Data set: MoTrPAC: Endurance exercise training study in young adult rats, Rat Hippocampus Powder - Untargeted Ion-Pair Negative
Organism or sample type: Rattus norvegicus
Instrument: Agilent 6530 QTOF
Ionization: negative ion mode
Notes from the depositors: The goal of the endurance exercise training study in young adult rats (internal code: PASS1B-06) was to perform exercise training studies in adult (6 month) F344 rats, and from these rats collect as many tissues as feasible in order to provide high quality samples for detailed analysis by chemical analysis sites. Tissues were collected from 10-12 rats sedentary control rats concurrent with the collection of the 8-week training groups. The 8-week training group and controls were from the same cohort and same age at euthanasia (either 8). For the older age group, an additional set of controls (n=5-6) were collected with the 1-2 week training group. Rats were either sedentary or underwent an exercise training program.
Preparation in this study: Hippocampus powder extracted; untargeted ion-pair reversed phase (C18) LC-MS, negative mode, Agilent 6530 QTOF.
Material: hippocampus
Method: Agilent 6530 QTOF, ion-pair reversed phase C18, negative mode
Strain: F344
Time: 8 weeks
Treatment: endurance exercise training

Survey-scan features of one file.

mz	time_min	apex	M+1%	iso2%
996.085	9.61	1.4e3	-	-
415.095	9.61	1.0e3	-	-
1147.145	9.62	3.0e3	-	-
878.051	9.62	2.0e3	-	-
662.050	9.62	1.8e3	-	-
392.112	9.62	1.5e3	-	-
906.126	9.62	1.5e3	-	-
1155.088	9.62	1.4e3	-	-
862.053	9.62	1.4e3	-	-
1191.105	9.62	1.3e3	63	-
927.109	9.62	1.1e3	62	-
497.102	9.62	1.0e3	-	-
576.077	9.62	9.7e2	-	-
834.089	9.64	3.6e3	37	-
788.068	9.64	3.6e3	56	-
856.071	9.64	3.3e3	-	-
1183.081	9.64	2.8e3	-	-
810.050	9.64	2.4e3	35	-
1106.072	9.64	1.4e3	-	-
832.033	9.64	1.4e3	44	-
905.127	9.64	1.3e3	-	-
963.152	9.64	1.2e3	-	-
1177.069	9.64	1.2e3	-	-
961.083	9.64	1.2e3	-	-
900.035	9.64	9.2e2	-	-
382.101	9.66	3.9e3	-	-
665.023	9.66	2.5e3	-	-
1084.089	9.66	2.4e3	38	-
939.105	9.66	1.4e3	38	-
661.026	9.66	1.3e3	-	-
884.142	9.66	1.1e3	-	-
207.015	9.67	3.7e3	-	-
135.030	9.67	3.6e3	-	-
718.040	9.67	2.7e3	-	-
968.042	9.67	2.5e3	19	-
687.049	9.67	2.5e3	-	-
1108.092	9.67	2.2e3	47	41
740.024	9.67	1.7e3	-	-
990.024	9.67	1.4e3	-	-
1061.020	9.67	1.3e3	-	-
823.060	9.67	1.2e3	-	-
639.044	9.67	1.1e3	-	-
1152.051	9.67	1.0e3	-	-
275.019	9.67	9.8e2	-	-
694.001	9.67	9.5e2	-	-
526.996	9.69	2.3e3	-	-
672.020	9.69	2.0e3	-	-
1067.034	9.69	1.7e3	35	-
1130.071	9.69	1.6e3	36	-
146.966	9.69	1.6e3	-	-
917.126	9.69	1.4e3	-	-
801.077	9.69	1.4e3	35	-
929.007	9.71	3.1e3	28	-
868.001	9.71	2.9e3	-	-
962.066	9.71	2.9e3	46	-
678.094	9.71	2.1e3	34	-
138.972	9.71	1.4e3	-	-
1006.029	9.71	1.3e3	-	-
160.044	9.71	1.1e3	-	-
985.045	9.71	9.3e2	-	-
504.077	9.72	3.7e3	31	-
464.000	9.72	2.3e3	-	-
628.012	9.72	1.9e3	-	-
682.128	9.72	1.8e3	-	-
1093.018	9.72	1.5e3	-	-
649.990	9.72	1.3e3	-	-
950.993	9.72	1.3e3	-	-
424.976	9.72	1.2e3	-	-
191.021	9.72	1.1e3	-	-
402.995	9.74	3.0e3	-	-
184.985	9.74	1.6e3	-	-
591.093	9.74	1.1e3	-	-
137.038	9.74	1.0e3	-	-
678.016	9.76	1.6e3	-	-
1004.991	9.76	1.2e3	-	-
284.912	9.76	9.5e2	-	-
1185.092	9.77	4.2e3	47	18
61.989	9.77	3.4e3	-	-
827.046	9.77	1.9e3	-	-
539.986	9.77	1.4e3	-	-
369.276	9.77	1.2e3	-	-
708.145	9.77	1.2e3	-	-
849.028	9.77	1.0e3	-	-
605.108	9.79	3.2e3	24	-
959.986	9.79	2.9e3	-	-
59.015	9.79	1.9e3	-	-
282.954	9.79	1.5e3	-	-
306.076	9.79	1.4e3	-	-
882.034	9.81	2.4e3	-	-
1107.141	9.82	3.8e3	41	-
806.049	9.82	2.6e3	-	-
904.019	9.82	2.4e3	-	-
1129.120	9.82	1.7e3	49	-
1068.120	9.82	1.7e3	-	-
1180.028	9.82	1.6e3	43	-
1126.045	9.82	1.3e3	49	-
1102.081	9.82	1.2e3	-	-
850.109	9.82	1.1e3	-	-
1017.958	9.82	1.1e3	-	-
1048.077	9.84	4.0e3	-	-
1104.048	9.84	3.5e3	33	-
1146.045	9.84	3.3e3	44	22
696.144	9.84	3.2e3	39	-
847.136	9.84	1.4e3	-	-
1045.138	9.84	1.1e3	-	-
798.934	9.86	3.7e3	-	-
782.015	9.86	3.6e3	19	-
641.207	9.86	1.9e3	-	-
820.915	9.86	1.6e3	-	-
744.932	9.86	1.2e3	-	-
662.100	9.86	9.3e2	-	-
722.949	9.87	3.1e3	22	-
1169.095	9.87	1.7e3	-	-
1042.060	9.87	1.6e3	58	-
1122.009	9.87	1.5e3	-	-
1084.925	9.87	1.5e3	-	-
1135.107	9.87	1.2e3	-	-
863.987	9.87	1.2e3	-	-
716.936	9.87	1.1e3	-	-
720.012	9.89	3.6e3	24	-
523.991	9.89	2.5e3	-	-
685.006	9.89	2.4e3	-	-
885.968	9.89	2.4e3	30	-
912.076	9.89	2.3e3	-	-
1056.933	9.89	1.6e3	-	-
1171.964	9.89	1.6e3	-	-
1046.983	9.89	1.0e3	-	-
545.973	9.89	1.0e3	-	-
772.038	9.91	3.1e3	-	-
999.109	9.91	2.8e3	34	-
1143.972	9.91	2.1e3	40	-
807.046	9.91	1.9e3	-	-
524.986	9.91	1.1e3	-	-
1034.124	9.91	1.1e3	-	-
739.009	9.91	1.1e3	-	-
1134.016	9.91	9.7e2	-	-
345.009	9.91	9.3e2	-	-
686.051	9.92	1.9e3	-	-
1081.992	9.92	1.5e3	-	-
1070.973	9.94	3.5e3	-	-
781.037	9.94	3.2e3	-	-
369.000	9.94	3.0e3	-	-
1136.027	9.94	2.8e3	-	-
868.072	9.94	1.8e3	-	-
905.964	9.94	1.4e3	-	-
681.072	9.94	1.4e3	-	-
441.041	9.94	1.3e3	-	-
999.231	9.94	1.2e3	-	-
693.000	9.96	3.6e3	-	-
1158.007	9.96	3.2e3	38	-
1175.037	9.96	2.5e3	46	-
818.010	9.96	2.4e3	-	-
1022.954	9.96	2.4e3	-	-
730.977	9.96	2.2e3	-	-
530.007	9.96	2.0e3	-	-
1120.030	9.96	1.8e3	46	-
612.010	9.96	1.3e3	-	-
918.994	9.96	1.3e3	-	-
1179.991	9.96	1.2e3	-	-
723.006	9.96	1.1e3	-	-
893.899	9.96	1.1e3	-	-
697.181	9.96	1.0e3	-	-
1092.956	9.96	9.4e2	-	-
1109.987	9.97	4.1e3	41	-
682.956	9.97	1.9e3	-	-
869.048	9.97	1.6e3	-	-
1142.010	9.97	1.5e3	39	-
552.998	9.97	1.3e3	-	-
690.985	9.97	1.1e3	-	-
980.932	9.97	1.1e3	-	-
673.971	9.97	1.1e3	-	-
986.102	9.97	1.0e3	-	-
1069.994	9.97	9.4e2	-	-
780.034	9.99	3.9e3	-	-
1197.017	9.99	2.2e3	-	-
1131.969	9.99	1.7e3	-	-
831.962	9.99	1.5e3	-	-
825.954	9.99	1.2e3	-	-
513.005	9.99	9.3e2	-	-
897.015	10.01	3.4e3	52	20
769.989	10.01	2.8e3	-	-
662.012	10.01	2.1e3	-	-
405.029	10.01	1.8e3	-	-
670.960	10.01	1.3e3	-	-
1023.984	10.01	1.2e3	-	-
791.973	10.01	1.2e3	-	-
891.017	10.01	1.1e3	-	-
642.968	10.01	9.4e2	-	-
802.015	10.02	1.4e3	-	-
518.085	10.02	1.2e3	-	-
594.004	10.02	1.1e3	-	-
683.993	10.02	9.5e2	-	-
683.213	10.04	1.3e3	-	-
485.101	10.04	9.7e2	-	-
604.105	10.06	2.2e3	43	-
674.083	10.06	1.5e3	-	-
662.157	10.07	2.5e3	42	-
532.982	10.09	1.3e3	-	-
720.143	10.11	1.5e3	-	-
916.210	10.11	9.3e2	-	-
